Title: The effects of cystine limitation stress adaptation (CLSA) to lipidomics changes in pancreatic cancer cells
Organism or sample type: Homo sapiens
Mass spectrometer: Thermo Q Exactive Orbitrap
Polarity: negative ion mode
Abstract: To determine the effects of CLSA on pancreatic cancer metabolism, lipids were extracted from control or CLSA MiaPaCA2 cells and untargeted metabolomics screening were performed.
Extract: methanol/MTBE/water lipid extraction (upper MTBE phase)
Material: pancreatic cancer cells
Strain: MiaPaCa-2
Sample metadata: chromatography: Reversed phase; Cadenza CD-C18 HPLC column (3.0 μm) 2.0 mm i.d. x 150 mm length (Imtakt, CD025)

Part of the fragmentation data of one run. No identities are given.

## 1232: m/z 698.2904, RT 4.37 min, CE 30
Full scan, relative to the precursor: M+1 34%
Ion m/z|RelativeIntensity
52.059|24
61.988|1000
66.916|21
69.031|267
172.802|29
328.387|27
390.994|29
435.410|31
522.600|28

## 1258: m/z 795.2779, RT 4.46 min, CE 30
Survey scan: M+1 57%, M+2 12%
Ion m/z|RelativeIntensity
66.917|61
115.922|1000
158.976|255
361.220|57
386.872|62
495.461|59
543.646|64
568.515|57
709.517|65

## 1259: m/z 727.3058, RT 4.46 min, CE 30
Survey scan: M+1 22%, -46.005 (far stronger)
Ion m/z|RelativeIntensity
69.049|130
69.052|1000
98.864|136
136.162|194
138.863|144
223.869|130
234.075|135
253.320|154
309.699|153
360.713|142
454.539|144
505.520|152
558.354|161
615.206|184
697.333|200
703.528|168

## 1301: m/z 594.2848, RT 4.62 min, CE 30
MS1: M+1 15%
Ion m/z|RelativeIntensity
61.988|37
131.036|22
146.026|152
146.811|23
152.997|109
203.192|28
205.879|24
267.233|1000
268.236|32
512.695|30
584.985|27

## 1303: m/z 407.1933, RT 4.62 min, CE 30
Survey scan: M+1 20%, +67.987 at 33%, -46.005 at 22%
Ion m/z|RelativeIntensity
61.988|1000
81.883|130
85.933|141
91.928|138
112.986|194
134.062|140
140.994|138
252.184|146
264.728|144
295.884|157
391.482|168

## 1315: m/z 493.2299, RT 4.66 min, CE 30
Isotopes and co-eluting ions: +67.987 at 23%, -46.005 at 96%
Ion m/z|RelativeIntensity
61.988|478
68.995|1000
87.009|143
168.043|96
178.096|93
287.973|110
302.157|122
480.957|108

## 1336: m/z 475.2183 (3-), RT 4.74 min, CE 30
Ion m/z|RelativeIntensity
99.046|727
106.769|394
112.987|1000
117.643|491
122.823|417
196.262|413
207.868|462
239.321|370
245.603|430
295.044|439
323.502|426
330.838|554
380.860|400
382.581|480
441.187|455
726.987|462
908.724|497
1255.958|582

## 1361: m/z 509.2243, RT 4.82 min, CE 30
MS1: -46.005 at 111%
Ion m/z|RelativeIntensity
55.992|91
61.988|443
68.961|1000
69.030|91
87.946|92
88.035|97
102.066|91
170.037|96
181.800|95
197.959|102
262.066|100
281.249|560
302.303|94

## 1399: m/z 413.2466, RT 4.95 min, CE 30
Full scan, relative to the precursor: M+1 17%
Ion m/z|RelativeIntensity
67.044|938
68.090|929
115.100|985
141.853|936
316.220|1000

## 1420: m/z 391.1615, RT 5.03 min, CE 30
Ion m/z|RelativeIntensity
57.034|35
61.988|134
87.009|121
97.067|22
99.046|37
112.987|23
113.062|42
152.997|180
255.233|1000
266.986|79
286.991|26

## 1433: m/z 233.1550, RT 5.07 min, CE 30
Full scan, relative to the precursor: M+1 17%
Ion m/z|RelativeIntensity
83.051|14
96.971|23
116.922|5
164.958|12
186.947|7
233.155|1000

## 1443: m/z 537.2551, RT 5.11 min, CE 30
Ion m/z|RelativeIntensity
61.988|349
179.229|149
180.867|171
239.811|165
255.233|1000
289.749|159

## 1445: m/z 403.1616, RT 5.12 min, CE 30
Ion m/z|RelativeIntensity
61.988|684
87.009|1000
97.067|164
99.046|277
112.987|687
113.095|162
128.133|143
176.011|157
179.073|138
208.083|136
257.854|158
285.742|158
331.127|153
366.765|155
368.874|151

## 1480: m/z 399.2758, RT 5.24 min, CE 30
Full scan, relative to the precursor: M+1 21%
Ion m/z|RelativeIntensity
68.974|207
77.951|236
87.009|236
93.022|233
96.107|262
112.987|1000
271.795|229
272.224|241
294.884|241
297.101|252
324.747|246
345.090|287

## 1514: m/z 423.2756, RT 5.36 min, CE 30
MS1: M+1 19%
Ion m/z|RelativeIntensity
61.072|152
61.988|1000
63.006|143
85.059|174
87.009|182
117.045|147
154.826|156
234.053|208
234.925|248
269.057|191
278.986|238
298.993|222
351.966|166
371.249|169
393.095|201

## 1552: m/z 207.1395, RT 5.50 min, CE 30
Ion m/z|RelativeIntensity
61.988|37
87.009|10
92.997|12
103.921|18
118.994|100
139.002|18
160.941|30
160.948|15
162.984|469
163.005|81
166.993|14
187.000|36
207.140|1000

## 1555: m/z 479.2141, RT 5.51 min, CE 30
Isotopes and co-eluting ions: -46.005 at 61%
Ion m/z|RelativeIntensity
61.988|887
69.030|420
69.032|1000
75.981|130
87.009|170
124.911|163
155.129|145
164.824|142
190.150|139
196.038|140
235.236|143
264.069|164
281.249|732
282.252|914
353.913|155
424.493|187
436.259|150

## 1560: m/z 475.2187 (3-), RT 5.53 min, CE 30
Ion m/z|RelativeIntensity
99.046|466
102.467|381
112.987|1000
144.993|598
146.615|489
194.450|404
207.350|419
254.442|421
270.109|368
336.734|440
536.150|530
634.942|531
638.804|469
810.292|506
815.561|443

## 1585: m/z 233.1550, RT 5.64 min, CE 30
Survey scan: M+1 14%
Ion m/z|RelativeIntensity
83.051|15
96.971|34
100.927|6
164.946|7
164.958|11
186.947|8
233.155|1000

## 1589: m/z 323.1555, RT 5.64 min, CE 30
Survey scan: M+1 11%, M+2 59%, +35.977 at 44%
Ion m/z|RelativeIntensity
61.988|1000
62.939|143
145.051|166
160.916|182
174.956|198
186.931|268
186.939|856
191.116|166
192.990|251
198.999|873
219.005|825
278.256|188
282.981|270
284.014|194

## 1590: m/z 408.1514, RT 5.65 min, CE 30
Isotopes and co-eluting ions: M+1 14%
Ion m/z|RelativeIntensity
61.988|1000
85.071|31
112.985|29
165.203|30

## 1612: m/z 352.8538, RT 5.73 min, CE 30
Ion m/z|RelativeIntensity
53.075|79
60.959|90
61.047|99
61.988|1000
97.929|83
101.014|85
103.921|96
146.939|389
148.957|112
168.059|106
185.910|88
201.952|84
269.810|97
317.140|88

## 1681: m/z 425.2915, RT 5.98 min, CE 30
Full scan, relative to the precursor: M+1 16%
Ion m/z|RelativeIntensity
61.988|1000
86.908|184
164.797|206
177.219|224
251.008|207
294.732|208
308.289|254
362.681|261

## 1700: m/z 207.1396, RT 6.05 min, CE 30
Ion m/z|RelativeIntensity
61.988|18
87.009|11
87.926|8
103.921|16
118.994|82
129.047|8
139.002|16
143.013|11
160.941|13
160.948|36
162.984|373
163.005|61
163.987|10
166.993|12
187.000|37
207.139|1000

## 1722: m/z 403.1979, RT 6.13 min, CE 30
Ion m/z|RelativeIntensity
61.988|397
84.919|151
87.009|1000
95.051|169
96.864|166
97.067|186
112.987|853
113.062|250
136.989|196
185.083|201
193.037|182
403.198|281

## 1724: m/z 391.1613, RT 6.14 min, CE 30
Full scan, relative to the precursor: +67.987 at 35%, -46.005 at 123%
Ion m/z|RelativeIntensity
61.988|1000
86.079|83
87.009|490
97.067|127
99.046|114
109.867|84
143.963|97
174.957|96
202.931|98
266.835|93
266.986|403
304.000|87
349.743|84

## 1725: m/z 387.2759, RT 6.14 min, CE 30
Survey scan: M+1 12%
Ion m/z|RelativeIntensity
61.988|558
82.048|134
87.009|272
97.129|126
99.046|158
101.021|174
112.987|1000
124.161|149
143.072|174
197.178|132
211.144|170
240.208|126
250.887|137
316.340|134
370.991|136

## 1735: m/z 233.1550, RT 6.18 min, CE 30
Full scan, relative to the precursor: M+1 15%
Ion m/z|RelativeIntensity
83.051|19
96.971|29
164.958|10
186.947|7
233.155|1000

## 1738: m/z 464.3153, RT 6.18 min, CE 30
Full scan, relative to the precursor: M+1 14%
Ion m/z|RelativeIntensity
57.034|15
61.988|337
69.069|34
69.071|104
78.959|71
117.000|15
140.013|234
196.029|15
196.038|14
403.263|115
421.274|20
464.315|1000

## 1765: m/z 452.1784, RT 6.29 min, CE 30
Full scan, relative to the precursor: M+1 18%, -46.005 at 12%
Ion m/z|RelativeIntensity
52.946|48
61.988|1000
69.103|418
112.986|52
117.964|54
217.835|53
240.222|52
241.037|56
255.233|94
342.175|53
351.187|53
441.048|54
